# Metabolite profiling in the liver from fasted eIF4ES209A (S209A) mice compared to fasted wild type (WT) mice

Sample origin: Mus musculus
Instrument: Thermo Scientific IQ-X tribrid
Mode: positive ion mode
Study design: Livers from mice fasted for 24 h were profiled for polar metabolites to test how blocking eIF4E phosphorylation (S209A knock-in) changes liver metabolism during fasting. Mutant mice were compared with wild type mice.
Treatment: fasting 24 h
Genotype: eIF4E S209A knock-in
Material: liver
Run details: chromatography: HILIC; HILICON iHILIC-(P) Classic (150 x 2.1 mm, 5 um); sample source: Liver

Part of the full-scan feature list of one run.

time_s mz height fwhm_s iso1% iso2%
330 213.124 1.5e5 29 15 -
330 111.055 1.4e5 57 - -
330 88.076 1.3e5 51 - -
330 307.035 1.3e5 9 - -
330 114.066 1.2e5 51 - -
330 166.098 1.0e5 70 - -
330 250.119 8.8e4 40 - -
330 197.054 8.6e4 9 - -
330 248.130 7.9e4 8 - -
330 194.118 7.5e4 26 - -
330 121.966 7.2e4 16 - -
330 326.127 6.3e4 11 - -
330 110.071 5.3e4 49 - -
330 212.080 4.9e4 14 - -
330 455.167 4.5e4 11 - -
330 270.145 4.2e4 22 - -
330 123.079 3.8e4 65 - -
330 182.048 3.6e4 8 - -
330 193.002 3.6e4 40 - -
332 227.114 4.0e5 8 9 -
332 348.202 3.4e5 11 17 -
332 186.113 1.5e5 9 - -
332 157.076 1.3e5 9 - -
332 145.097 1.2e5 8 - -
332 221.092 1.2e5 12 - -
332 219.077 9.3e4 11 - -
332 205.109 8.4e4 8 - -
332 158.084 7.7e4 11 - -
332 416.186 7.6e4 11 - -
332 290.142 7.3e4 9 - -
332 400.245 7.2e4 54 - -
332 175.087 7.0e4 12 - -
332 174.113 5.5e4 14 - -
332 188.081 4.8e4 8 - -
332 426.188 4.8e4 11 - -
332 174.124 4.0e4 6 - -
332 130.065 3.9e4 11 - -
332 598.393 3.5e4 9 - -
333 177.087 3.8e5 12 8 -
333 138.049 3.2e5 8 - -
333 224.113 2.9e5 12 - -
333 346.187 2.4e5 9 17 -
333 609.271 2.3e5 11 32 -
333 332.207 2.1e5 8 15 -
333 304.103 1.7e5 9 20 -
333 146.060 8.4e4 9 - -
333 362.207 7.1e4 16 - -
333 329.219 6.6e4 9 - -
333 310.154 6.5e4 8 48 -
333 138.043 6.0e4 11 - -
333 206.095 5.8e4 9 - -
333 270.064 5.1e4 11 - -
333 246.095 4.8e4 8 - -
333 132.081 4.5e4 11 - -
335 258.109 2.0e5 12 10 -
335 162.113 2.0e5 11 - -
335 138.065 8.4e4 11 - -
335 334.187 5.9e4 8 - -
335 357.176 4.9e4 8 - -
335 138.072 4.6e4 5 - -
335 138.482 3.3e4 8 - -
335 619.301 3.2e4 8 - -
336 497.134 2.0e5 12 22 -
336 139.052 1.9e5 9 - -
336 126.066 1.4e5 16 - -
336 94.065 1.4e5 6 - -
336 93.057 1.1e5 9 - -
336 640.403 1.1e5 12 41 -
336 275.103 9.7e4 6 - -
336 308.161 6.7e4 8 - -
336 519.116 6.4e4 12 - -
336 406.183 4.3e4 20 - -
336 196.108 3.7e4 14 - -
336 148.060 3.7e4 19 - -
336 350.102 3.3e4 9 - -
338 143.082 4.0e5 9 5 -
338 455.181 2.3e5 9 21 -
338 487.179 2.1e5 8 - -
338 330.191 7.3e4 11 - -
338 113.035 6.9e4 8 - -
338 266.075 6.2e4 8 - -
338 287.095 5.6e4 8 - -
338 275.124 5.4e4 14 - -
338 256.104 5.2e4 11 - -
338 384.181 4.8e4 8 - -
338 176.092 4.7e4 14 - -
338 230.150 3.9e4 8 - -
338 264.144 3.7e4 8 - -
338 298.097 3.7e4 23 - -
339 362.218 2.9e5 11 18 -
339 189.087 1.2e5 18 - -
339 295.129 1.1e5 9 - -
339 615.317 9.3e4 11 37 -
339 250.094 8.9e4 14 - -
339 255.134 8.3e4 8 - -
339 479.192 4.8e4 12 - -
339 706.163 4.1e4 8 - -
339 189.123 3.3e4 49 - -
339 224.128 3.0e4 59 - -
341 223.108 1.7e5 9 - -
341 358.187 1.1e5 11 - -
341 257.113 8.2e4 9 - -
341 248.095 7.8e4 8 - -
341 613.302 6.2e4 11 52 -
341 344.168 4.8e4 9 - -
341 410.175 4.8e4 8 - -
341 210.043 4.6e4 15 - -
341 104.079 3.8e4 12 - -
342 205.118 4.7e5 8 - -
342 256.070 4.0e5 8 10 -
342 201.087 2.3e5 11 - -
342 105.068 2.0e5 9 - -
342 247.148 1.6e5 9 - -
342 141.066 8.1e4 9 - -
342 364.118 7.9e4 8 - -
342 451.183 5.0e4 6 - -
342 200.103 5.0e4 14 - -
342 127.073 4.6e4 42 - -
342 117.066 4.0e4 12 - -
342 282.084 3.5e4 8 - -
344 104.066 3.1e5 11 - -
344 429.202 2.3e5 9 22 -
344 147.076 2.2e5 14 - -
344 104.076 2.0e5 9 - -
344 246.091 1.6e5 9 24 -
344 185.165 1.4e5 14 - -
344 275.160 1.2e5 8 - -
344 351.160 1.2e5 9 - -
344 207.098 9.4e4 12 - -
344 292.122 9.2e4 8 - -
344 414.191 7.3e4 12 - -
344 457.202 7.0e4 6 - -
344 197.092 6.2e4 8 - -
344 219.111 5.4e4 9 - -
344 236.149 4.6e4 8 - -
344 104.081 4.2e4 8 - -
344 276.108 3.9e4 9 - -
344 211.119 3.4e4 9 - -
344 103.792 3.1e4 8 - -
346 104.077 8.0e4 11 - -
346 176.084 6.6e4 9 - -
346 243.098 6.2e4 8 - -
346 431.250 3.6e4 11 - -
346 245.077 3.1e4 9 - -
347 212.107 2.4e5 26 - -
347 212.105 2.2e5 18 - -
347 238.075 1.1e5 9 - -
347 130.050 1.0e5 17 - -
347 228.054 1.0e5 11 - -
347 76.045 6.6e4 8 - -
347 244.118 5.6e4 17 - -
347 76.043 5.5e4 8 - -
347 455.218 4.6e4 11 - -
347 376.197 3.8e4 17 - -
347 196.080 3.5e4 29 - -
347 499.057 3.1e4 6 - -
347 277.085 3.0e4 6 - -
349 232.112 4.0e5 8 13 -
349 90.055 4.0e5 8 - -
349 186.076 3.6e5 9 8 -
349 300.075 2.3e5 11 - -
349 713.067 2.3e5 11 - -
349 292.176 2.1e5 9 - -
349 239.139 1.6e5 17 13 -
349 126.055 1.4e5 11 - -
349 184.073 1.2e5 14 - -
349 168.066 1.2e5 29 - -
349 248.124 1.2e5 11 - -
349 365.208 8.7e4 49 - -
349 144.066 8.1e4 11 - -
349 178.108 7.1e4 9 - -
349 382.228 5.9e4 12 34 -
349 74.024 5.8e4 8 - -
349 383.218 5.6e4 29 - -
349 346.043 4.8e4 6 - -
349 158.129 4.8e4 11 - -
349 192.087 4.8e4 6 - -
349 340.048 4.7e4 9 - -
349 84.044 4.7e4 17 - -
349 228.123 4.1e4 40 - -
349 171.102 3.8e4 8 - -
349 224.059 3.5e4 8 - -
349 134.081 3.5e4 11 - -
349 446.054 3.3e4 9 - -
349 180.102 3.0e4 49 - -
349 200.128 3.0e4 31 - -
350 224.113 4.3e5 8 - -
350 218.139 2.2e5 11 12 -
350 212.083 2.1e5 26 - -
350 212.086 2.0e5 12 - -
350 711.070 1.9e5 11 - -
350 715.064 1.7e5 12 - -
350 709.073 1.2e5 9 - -
350 717.061 1.1e5 9 - -
350 179.041 7.2e4 9 - -
350 281.055 7.2e4 8 - -
350 177.044 6.6e4 8 - -
350 126.022 6.3e4 9 - -
350 345.176 6.2e4 9 - -
350 338.051 6.0e4 9 - -
